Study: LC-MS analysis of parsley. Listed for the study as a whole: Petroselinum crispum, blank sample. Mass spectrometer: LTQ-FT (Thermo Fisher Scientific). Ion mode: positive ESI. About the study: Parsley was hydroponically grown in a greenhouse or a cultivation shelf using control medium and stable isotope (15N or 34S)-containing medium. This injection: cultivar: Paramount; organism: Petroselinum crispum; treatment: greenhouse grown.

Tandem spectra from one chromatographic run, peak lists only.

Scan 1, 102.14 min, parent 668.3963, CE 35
	[209.0276,78%]
	[221.0352,87%]
	[223.1431,53%]
	[224.1655,63%]
	[234.7998,79%]
	[237.0928,36%]
	[238.1364,32%]
	[252.0298,38%]
	[253.0991,100%]
	[253.9498,78%]
	[265.0429,81%]
	[267.0334,54%]
	[275.2744,35%]
	[279.0161,34%]
	[296.7650,90%]
	[298.0116,49%]
	[322.7757,39%]
	[324.6511,36%]
	[407.3440,77%]
	[523.2677,46%]
	[559.1255,41%]
	[611.5077,77%]

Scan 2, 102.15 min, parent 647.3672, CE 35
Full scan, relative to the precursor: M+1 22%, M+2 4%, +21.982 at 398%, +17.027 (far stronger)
	[407.4829,11%]
	[424.3981,14%]
	[479.0826,12%]
	[508.4080,17%]
	[592.4777,100%]
	[606.0649,11%]
	[630.4279,15%]
	[632.0030,17%]

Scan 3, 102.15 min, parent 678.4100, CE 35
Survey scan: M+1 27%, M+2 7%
	[190.9778,21%]
	[206.9710,70%]
	[218.9375,49%]
	[219.9842,10%]
	[221.0854,73%]
	[222.1294,20%]
	[235.0113,54%]
	[237.0430,14%]
	[251.0840,100%]
	[252.1545,15%]
	[263.0195,92%]
	[264.1724,11%]
	[265.0440,9%]
	[278.9609,21%]
	[295.0043,29%]
	[306.9268,20%]
	[321.0556,8%]
	[322.9203,34%]
	[350.7770,11%]
	[366.9468,15%]
	[605.3232,10%]
	[661.4295,21%]

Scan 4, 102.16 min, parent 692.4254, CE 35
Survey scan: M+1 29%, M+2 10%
	[218.8164,36%]
	[220.9838,38%]
	[235.1980,82%]
	[251.0882,100%]
	[273.0751,30%]
	[295.1396,68%]
	[322.9496,98%]
	[367.1213,53%]
	[385.2170,22%]
	[411.6827,23%]
	[450.4575,28%]
	[515.3889,72%]
	[525.5851,25%]
	[529.2444,45%]
	[531.5078,28%]
	[533.4739,75%]
	[603.7130,49%]
	[615.0547,40%]
	[634.5399,27%]
	[656.2239,35%]
	[673.7181,29%]
	[675.6830,31%]

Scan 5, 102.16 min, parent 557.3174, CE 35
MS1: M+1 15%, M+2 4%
	[176.9897,31%]
	[225.9309,50%]
	[250.8199,36%]
	[287.3486,98%]
	[315.1371,44%]
	[336.0746,24%]
	[389.4003,44%]
	[404.1984,68%]
	[423.3801,34%]
	[431.3668,34%]
	[482.3787,15%]
	[501.1787,100%]
	[503.2479,41%]
	[512.7360,32%]
	[539.5477,54%]
	[540.3771,37%]

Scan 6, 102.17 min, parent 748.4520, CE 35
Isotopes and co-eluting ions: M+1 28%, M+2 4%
	[268.8588,7%]
	[376.4370,6%]
	[403.0674,5%]
	[428.2890,5%]
	[466.1528,13%]
	[466.7955,10%]
	[477.6756,4%]
	[503.5120,6%]
	[507.3232,7%]
	[548.2766,5%]
	[571.5498,7%]
	[576.6092,5%]
	[577.5814,14%]
	[581.5862,4%]
	[585.5061,100%]
	[690.8449,5%]
	[693.5315,7%]
	[701.5676,5%]
	[704.3862,69%]
	[711.5187,5%]
	[729.5104,10%]
	[730.6426,32%]

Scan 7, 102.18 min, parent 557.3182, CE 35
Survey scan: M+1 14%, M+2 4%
	[197.0318,7%]
	[212.0178,11%]
	[351.0577,16%]
	[449.4197,8%]
	[453.1945,14%]
	[457.2817,7%]
	[474.1270,15%]
	[498.4210,11%]
	[499.3193,26%]
	[512.3400,9%]
	[530.5942,11%]
	[539.3886,100%]
	[540.5460,54%]
	[543.3637,4%]

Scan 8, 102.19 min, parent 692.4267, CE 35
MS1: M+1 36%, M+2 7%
	[221.0645,17%]
	[227.0458,27%]
	[250.8814,35%]
	[263.2099,100%]
	[366.9739,19%]
	[430.7435,32%]
	[441.3456,38%]
	[463.5648,31%]
	[473.7223,21%]
	[489.4521,18%]
	[533.6823,20%]
	[562.3380,17%]
	[567.4273,27%]
	[611.6561,31%]
	[614.5335,19%]
	[629.7611,28%]
	[645.5845,27%]
	[647.6484,19%]
	[660.3814,23%]
	[662.3395,19%]
	[673.5718,34%]
	[674.3333,59%]

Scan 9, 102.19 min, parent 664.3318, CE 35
	[190.9696,35%]
	[202.8952,8%]
	[207.0356,50%]
	[219.0370,61%]
	[221.1826,28%]
	[234.9710,69%]
	[237.0168,13%]
	[251.0815,100%]
	[263.0806,84%]
	[265.1378,14%]
	[278.8694,33%]
	[294.8627,21%]
	[307.0052,20%]
	[309.1432,5%]
	[320.9396,9%]
	[323.0161,49%]
	[350.7432,15%]
	[367.0027,22%]
	[551.2363,10%]
	[552.2308,6%]
	[556.6307,6%]
	[607.4420,18%]

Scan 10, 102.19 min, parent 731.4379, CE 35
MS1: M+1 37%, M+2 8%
	[309.1307,34%]
	[393.2087,13%]
	[441.2104,15%]
	[453.4934,100%]
	[475.9772,33%]
	[478.0726,31%]
	[519.2783,62%]
	[558.5911,11%]
	[567.6734,24%]
	[571.3635,15%]
	[581.1655,28%]
	[606.3315,14%]
	[619.2057,21%]
	[643.8938,15%]
	[667.1601,11%]
	[671.6774,15%]
	[673.3425,68%]
	[684.9862,14%]
	[687.3922,13%]
	[711.2164,18%]
	[712.7115,96%]
	[713.7325,29%]

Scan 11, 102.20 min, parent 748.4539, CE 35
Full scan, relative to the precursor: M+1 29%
	[381.2755,4%]
	[416.3651,4%]
	[458.4384,5%]
	[466.5223,15%]
	[567.6863,6%]
	[576.8281,11%]
	[577.5984,14%]
	[584.8347,15%]
	[585.5154,100%]
	[615.7271,12%]
	[629.6817,5%]
	[631.4537,9%]
	[644.6011,8%]
	[668.2339,6%]
	[673.8008,20%]
	[679.0085,4%]
	[686.2961,5%]
	[687.7629,5%]
	[688.6683,6%]
	[704.4165,22%]
	[729.8008,17%]
	[730.7135,13%]

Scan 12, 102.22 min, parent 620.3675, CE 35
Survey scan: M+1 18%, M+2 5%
	[191.0503,50%]
	[191.9457,14%]
	[207.0655,74%]
	[208.0340,27%]
	[219.0575,44%]
	[219.9019,29%]
	[221.0282,18%]
	[222.1956,14%]
	[234.9185,52%]
	[235.9483,24%]
	[251.0380,100%]
	[252.1242,80%]
	[263.0122,75%]
	[264.1485,66%]
	[278.9128,55%]
	[279.9190,22%]
	[295.9746,18%]
	[307.9856,18%]
	[322.8741,41%]
	[324.0795,28%]
	[513.0714,15%]
	[513.9379,17%]

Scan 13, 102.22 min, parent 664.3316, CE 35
	[191.0388,44%]
	[207.0575,42%]
	[219.0923,56%]
	[221.1385,39%]
	[235.0335,80%]
	[236.9980,7%]
	[248.9172,6%]
	[250.9896,100%]
	[263.0862,91%]
	[264.9521,14%]
	[279.0398,47%]
	[295.1383,27%]
	[307.2391,10%]
	[323.0864,33%]
	[324.9264,5%]
	[350.7539,14%]
	[366.9002,34%]
	[385.2752,8%]
	[551.4222,13%]
	[556.6554,25%]
	[607.3486,35%]
	[608.5054,10%]

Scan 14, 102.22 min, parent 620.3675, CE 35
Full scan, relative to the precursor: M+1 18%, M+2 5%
	[221.2376,21%]
	[280.0253,35%]
	[281.1287,31%]
	[284.8819,60%]
	[410.2806,33%]
	[461.2634,21%]
	[515.3563,36%]
	[521.3563,17%]
	[591.3275,50%]
	[594.5037,100%]
	[603.6384,73%]
	[604.4905,23%]

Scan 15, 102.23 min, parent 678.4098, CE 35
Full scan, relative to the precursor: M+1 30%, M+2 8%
	[207.0083,12%]
	[207.9973,5%]
	[219.0483,7%]
	[220.1592,8%]
	[221.0519,13%]
	[222.0662,12%]
	[223.0399,12%]
	[234.8560,6%]
	[236.0212,7%]
	[237.1024,8%]
	[251.0618,14%]
	[252.0235,8%]
	[253.0897,9%]
	[263.1537,16%]
	[264.0573,6%]
	[265.0062,6%]
	[306.9124,5%]
	[578.3169,5%]
	[606.4431,11%]
	[634.5344,11%]
	[661.5145,32%]
	[662.4672,100%]

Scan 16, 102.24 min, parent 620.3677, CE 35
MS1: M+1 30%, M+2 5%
	[177.0727,4%]
	[191.0464,36%]
	[206.9943,46%]
	[218.9926,39%]
	[221.0759,11%]
	[235.0792,35%]
	[237.0558,6%]
	[250.9484,100%]
	[263.1219,64%]
	[264.9683,3%]
	[278.9379,23%]
	[295.1025,10%]
	[306.8724,9%]
	[321.2538,4%]
	[323.0053,22%]
	[341.2236,3%]
	[351.2265,4%]
	[365.0637,3%]
	[381.1534,3%]
	[394.8776,4%]
	[512.5264,10%]
	[513.1710,7%]

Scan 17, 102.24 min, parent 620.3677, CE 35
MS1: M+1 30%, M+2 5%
	[191.1049,55%]
	[192.0583,15%]
	[206.9330,57%]
	[208.0522,32%]
	[219.0846,50%]
	[220.0874,23%]
	[222.0297,16%]
	[234.9192,60%]
	[235.9635,24%]
	[251.0329,100%]
	[252.1081,49%]
	[262.9797,69%]
	[264.0081,36%]
	[278.9090,29%]
	[294.9177,20%]
	[308.0540,14%]
	[323.1387,31%]
	[324.0811,12%]
	[350.8536,17%]
	[351.9667,12%]
	[512.8413,22%]
	[513.8428,12%]

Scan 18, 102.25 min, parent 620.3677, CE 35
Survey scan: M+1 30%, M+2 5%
	[191.0647,53%]
	[192.1099,26%]
	[193.0596,20%]
	[207.0456,33%]
	[207.9870,26%]
	[208.9433,38%]
	[218.9287,27%]
	[219.8856,18%]
	[220.9971,35%]
	[222.1205,16%]
	[223.1017,15%]
	[234.8674,42%]
	[236.1759,21%]
	[251.0135,59%]
	[252.0673,54%]
	[253.1408,100%]
	[263.0774,38%]
	[264.1147,40%]
	[265.0593,49%]
	[278.9662,31%]
	[280.0341,15%]
	[323.1610,28%]

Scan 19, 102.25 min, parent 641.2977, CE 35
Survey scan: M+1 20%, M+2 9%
	[189.8550,20%]
	[249.1226,23%]
	[313.1707,11%]
	[321.1801,24%]
	[372.2833,15%]
	[390.6629,15%]
	[455.1418,31%]
	[463.2308,18%]
	[480.0791,12%]
	[491.1221,27%]
	[509.9449,15%]
	[515.7071,16%]
	[548.1750,15%]
	[564.3743,13%]
	[565.3122,15%]
	[580.0778,37%]
	[583.3066,15%]
	[606.5185,15%]
	[609.4881,14%]
	[612.4638,47%]
	[622.3720,100%]
	[623.4833,46%]

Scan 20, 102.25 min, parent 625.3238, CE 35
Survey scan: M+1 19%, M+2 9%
	[191.0811,5%]
	[192.9926,6%]
	[195.0171,5%]
	[235.2352,5%]
	[236.9954,5%]
	[252.8474,13%]
	[265.1595,10%]
	[345.4062,7%]
	[363.3405,20%]
	[371.3127,10%]
	[373.3238,100%]
	[390.9442,32%]
	[413.8848,6%]
	[516.8591,5%]
	[565.4249,24%]
	[581.4886,6%]
	[593.4863,7%]
	[606.3872,7%]
	[607.3610,14%]

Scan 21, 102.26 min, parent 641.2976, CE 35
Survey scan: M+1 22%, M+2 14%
	[189.1043,25%]
	[201.1378,23%]
	[311.3436,29%]
	[351.2193,69%]
	[361.2085,27%]
	[365.2388,30%]
	[379.4641,68%]
	[390.4515,39%]
	[430.4788,28%]
	[435.3943,89%]
	[439.1237,26%]
	[523.5922,25%]
	[566.4865,24%]
	[572.2078,27%]
	[583.2593,45%]
	[599.2028,47%]
	[604.7128,39%]
	[609.1678,30%]
	[612.7429,26%]
	[622.4719,100%]
	[623.1761,92%]
	[625.3581,32%]

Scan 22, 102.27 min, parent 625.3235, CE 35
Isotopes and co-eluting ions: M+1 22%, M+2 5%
	[192.8878,13%]
	[208.9890,10%]
	[210.1577,8%]
	[264.0781,10%]
	[265.1464,8%]
	[279.0573,7%]
	[301.0131,8%]
	[363.0799,34%]
	[364.2439,13%]
	[367.3551,9%]
	[373.3249,100%]
	[477.1790,8%]
	[565.3661,21%]
	[567.6157,11%]
	[593.3947,9%]
	[607.1793,9%]
	[607.7996,14%]

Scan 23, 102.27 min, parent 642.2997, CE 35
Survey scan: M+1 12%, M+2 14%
	[233.8611,37%]
	[263.1401,26%]
	[355.1146,54%]
	[370.2729,22%]
	[372.1724,26%]
	[391.3965,62%]
	[410.9272,29%]
	[439.3341,19%]
	[490.2738,30%]
	[583.4043,44%]
	[595.9939,35%]
	[598.9971,26%]
	[614.5837,36%]
	[623.5637,78%]
	[624.3947,100%]

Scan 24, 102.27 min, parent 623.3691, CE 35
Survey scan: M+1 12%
	[191.0810,49%]
	[191.9702,28%]
	[193.0040,37%]
	[207.0286,37%]
	[208.0083,37%]
	[209.0372,56%]
	[221.1128,50%]
	[223.0681,34%]
	[234.8832,48%]
	[236.0267,37%]
	[236.9900,40%]
	[251.0638,46%]
	[252.1099,56%]
	[253.0324,100%]
	[254.1218,58%]
	[262.9276,23%]
	[264.0539,49%]
	[265.0092,91%]
	[266.0234,34%]
	[278.9231,33%]
	[324.0476,28%]
	[326.1026,28%]

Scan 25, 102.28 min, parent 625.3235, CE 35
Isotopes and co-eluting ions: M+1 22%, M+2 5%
	[363.1464,43%]
	[373.2330,100%]
	[391.0157,56%]

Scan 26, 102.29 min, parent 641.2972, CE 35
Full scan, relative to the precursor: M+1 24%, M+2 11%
	[193.2000,95%]
	[312.1171,100%]
	[372.2023,97%]
	[406.0082,37%]
	[493.2419,47%]
	[595.3401,82%]
	[623.4557,69%]
	[624.6653,52%]

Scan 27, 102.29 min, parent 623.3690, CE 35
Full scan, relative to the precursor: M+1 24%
	[191.0212,59%]
	[192.0354,42%]
	[193.0747,38%]
	[206.9868,43%]
	[209.0619,70%]
	[210.0722,35%]
	[219.0477,38%]
	[221.1024,63%]
	[234.9847,50%]
	[236.0258,37%]
	[237.0010,34%]
	[251.0232,41%]
	[252.0594,58%]
	[252.9973,100%]
	[254.0270,48%]
	[263.0831,31%]
	[264.0648,36%]
	[265.1935,65%]
	[266.0356,44%]
	[279.2131,29%]
	[297.0103,29%]
	[353.8174,27%]

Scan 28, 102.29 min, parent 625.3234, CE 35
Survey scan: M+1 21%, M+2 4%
	[363.2582,100%]
	[364.1722,49%]
	[373.2823,79%]
	[374.3232,59%]
	[524.5976,73%]
	[566.2455,82%]
	[568.0957,58%]

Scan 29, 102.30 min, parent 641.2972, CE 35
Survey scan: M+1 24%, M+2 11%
	[221.1346,21%]
	[263.1181,22%]
	[297.0721,13%]
	[399.3311,19%]
	[411.3380,18%]
	[413.4116,21%]
	[491.2006,100%]
	[495.4982,25%]
	[517.4542,62%]
	[526.6352,15%]
	[539.2526,21%]
	[555.6304,23%]
	[581.5574,19%]
	[585.3107,11%]
	[624.6513,58%]
	[625.3741,74%]

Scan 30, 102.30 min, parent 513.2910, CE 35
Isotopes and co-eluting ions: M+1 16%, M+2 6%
	[235.0129,45%]
	[267.0698,58%]
	[269.3347,28%]
	[357.1323,43%]
	[379.4525,67%]
	[415.4954,100%]
	[437.7599,40%]
	[439.3551,48%]
	[454.8735,38%]
	[485.3475,13%]
	[498.1939,21%]
